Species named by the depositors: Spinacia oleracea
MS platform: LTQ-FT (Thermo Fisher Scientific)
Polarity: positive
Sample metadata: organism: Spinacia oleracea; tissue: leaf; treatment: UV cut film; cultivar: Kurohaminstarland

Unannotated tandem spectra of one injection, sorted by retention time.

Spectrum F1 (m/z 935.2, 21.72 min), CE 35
309.2 19
317.6 17
331.1 12
333.0 49
345.1 13
374.9 58
465.1 100
506.7 37
508.2 13
627.1 23
640.6 20
845.0 30
862.4 24
890.7 11

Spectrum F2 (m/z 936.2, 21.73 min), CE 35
308.8 47
310.2 24
330.6 28
334.1 20
345.1 21
576.5 58
697.6 54
712.4 58
730.4 58
763.5 28
854.0 100
873.2 30
882.1 29
918.6 34

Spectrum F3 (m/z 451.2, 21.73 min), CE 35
145.2 18
229.4 26
235.4 66
243.4 24
274.0 26
287.4 36
307.3 26
338.4 38
386.2 24
415.2 19
432.7 100
434.6 35
436.1 68
437.3 28

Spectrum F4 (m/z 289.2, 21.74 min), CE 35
235.0 8
253.0 100
271.0 32

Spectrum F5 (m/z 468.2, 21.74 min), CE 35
235.1 7
253.1 11
289.1 100
338.0 4
450.3 14

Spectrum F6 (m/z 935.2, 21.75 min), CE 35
309.0 66
332.0 32
333.0 99
375.2 75
423.0 29
465.0 100
468.3 26
627.1 31
636.4 24
687.0 17
784.3 33
845.7 21
846.9 84
914.1 24

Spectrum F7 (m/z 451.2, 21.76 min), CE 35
239.3 42
247.4 87
293.3 48
317.1 50
333.1 48
351.3 47
379.2 39
389.4 39
407.1 53
414.2 64
415.0 38
432.6 100
433.4 46
436.2 50

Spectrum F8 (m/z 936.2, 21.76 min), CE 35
478.0 28
549.3 18
571.3 31
593.1 17
598.2 49
627.8 56
650.1 17
679.5 31
681.0 28
802.0 17
803.3 49
865.1 18
868.1 100
879.3 55

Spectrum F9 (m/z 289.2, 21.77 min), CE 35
235.2 8
253.0 100
271.0 25

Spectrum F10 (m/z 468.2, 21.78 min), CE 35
216.9 5
253.1 13
271.0 7
289.0 100
375.9 4
396.4 7
437.4 6
450.4 29
452.0 10

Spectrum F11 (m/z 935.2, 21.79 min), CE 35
309.2 89
333.2 41
345.1 75
360.2 35
375.2 50
465.1 100
561.0 29
621.3 67
752.2 36
758.2 30
773.4 42
775.8 27
803.2 39
844.9 56

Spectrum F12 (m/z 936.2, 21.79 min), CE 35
308.5 18
324.4 15
331.4 27
376.3 14
447.5 10
511.3 30
563.4 27
627.9 42
723.9 10
742.4 16
805.3 24
814.8 12
902.7 100
908.6 82

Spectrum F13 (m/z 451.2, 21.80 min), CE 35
167.2 25
256.7 31
265.4 35
273.4 23
361.4 25
371.4 100
390.2 32
395.4 20
413.7 50
422.2 32
432.4 71
433.2 71
434.2 32
443.3 34

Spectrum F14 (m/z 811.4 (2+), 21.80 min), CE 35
666.1 41
680.0 100
680.9 19
722.6 30
736.2 67
737.0 98
787.8 12
788.6 16
1065.5 13
1066.5 10
1164.4 29
1165.5 22
1221.5 14
1222.5 13

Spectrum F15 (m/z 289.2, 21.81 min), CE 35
235.1 11
253.0 100
271.0 32

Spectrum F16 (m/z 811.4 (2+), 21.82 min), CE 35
665.8 19
666.4 22
680.0 100
681.0 25
722.6 27
736.2 77
737.0 97
788.0 23
793.1 11
1065.4 14
1164.4 30
1165.5 18
1221.4 16
1222.4 11

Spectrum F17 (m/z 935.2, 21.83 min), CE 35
333.4 69
375.2 81
465.3 61
548.6 57
595.6 44
624.5 40
709.4 79
710.9 45
773.1 63
850.9 72
875.5 57
882.8 44
912.4 88
915.5 100

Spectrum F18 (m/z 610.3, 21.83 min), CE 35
195.1 19
236.2 8
365.2 14
366.2 5
368.2 12
397.2 99
398.2 29
436.1 16
448.1 100
449.1 25
577.2 21
578.3 10

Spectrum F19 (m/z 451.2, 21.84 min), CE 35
171.2 42
279.1 26
284.1 62
287.2 49
289.2 55
300.4 26
363.3 43
370.4 39
373.6 27
397.1 29
407.4 31
413.0 53
431.9 44
433.3 100

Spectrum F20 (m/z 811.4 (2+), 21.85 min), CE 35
666.1 21
680.1 62
680.9 11
723.0 13
736.5 100
737.4 21
788.2 16
793.6 7
1065.3 8
1066.4 5
1164.6 20
1165.5 12
1221.5 10
1222.5 7

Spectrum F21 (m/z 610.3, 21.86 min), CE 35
195.1 17
236.2 9
365.2 15
366.2 5
368.2 12
397.2 100
398.2 25
436.1 13
448.2 100
449.2 25
577.2 22
578.3 8

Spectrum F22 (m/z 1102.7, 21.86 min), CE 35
339.2 6
485.3 16
486.2 22
487.2 6
607.3 6
608.3 10
647.1 18
648.2 23
665.2 70
666.3 100
892.3 7
1044.0 10
1044.6 11
1084.5 38

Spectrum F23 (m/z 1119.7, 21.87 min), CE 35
427.0 76
484.2 18
614.4 17
620.2 29
651.6 15
794.4 35
813.2 34
1025.3 100
1040.9 29
1101.7 26

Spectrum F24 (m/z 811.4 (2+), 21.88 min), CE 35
665.8 9
666.5 19
679.7 30
680.4 47
722.7 19
736.5 100
737.4 23
788.1 17
793.1 7
1065.4 9
1164.4 19
1165.4 18
1221.5 12
1222.5 9

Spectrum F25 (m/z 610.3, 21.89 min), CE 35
195.0 19
236.2 9
365.2 18
366.2 6
368.3 14
397.2 98
398.2 23
436.1 12
448.2 100
449.3 29
577.2 26
578.3 11

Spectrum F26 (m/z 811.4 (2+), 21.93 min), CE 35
666.0 27
680.1 87
681.0 14
722.3 9
723.1 16
736.2 60
736.9 100
788.5 17
1065.4 12
1066.5 9
1164.5 26
1165.4 21
1221.4 10
1222.5 10

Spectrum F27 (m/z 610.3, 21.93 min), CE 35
195.1 18
236.1 11
365.2 14
366.3 4
368.2 12
397.2 94
398.2 25
436.1 14
448.2 100
449.2 27
577.3 23
578.4 7

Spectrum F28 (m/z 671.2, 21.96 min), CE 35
272.3 15
283.0 7
289.1 8
325.3 8
332.2 19
347.1 100
459.4 16
467.5 6
495.3 20
532.8 12
609.0 21
627.5 17
653.3 9

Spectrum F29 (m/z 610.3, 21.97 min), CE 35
195.2 19
236.2 10
365.2 13
366.2 6
368.1 12
397.2 99
398.2 28
436.1 12
448.2 100
449.3 30
577.2 25
578.3 12
592.2 5

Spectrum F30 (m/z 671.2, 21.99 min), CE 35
332.2 6
347.1 100
508.8 5
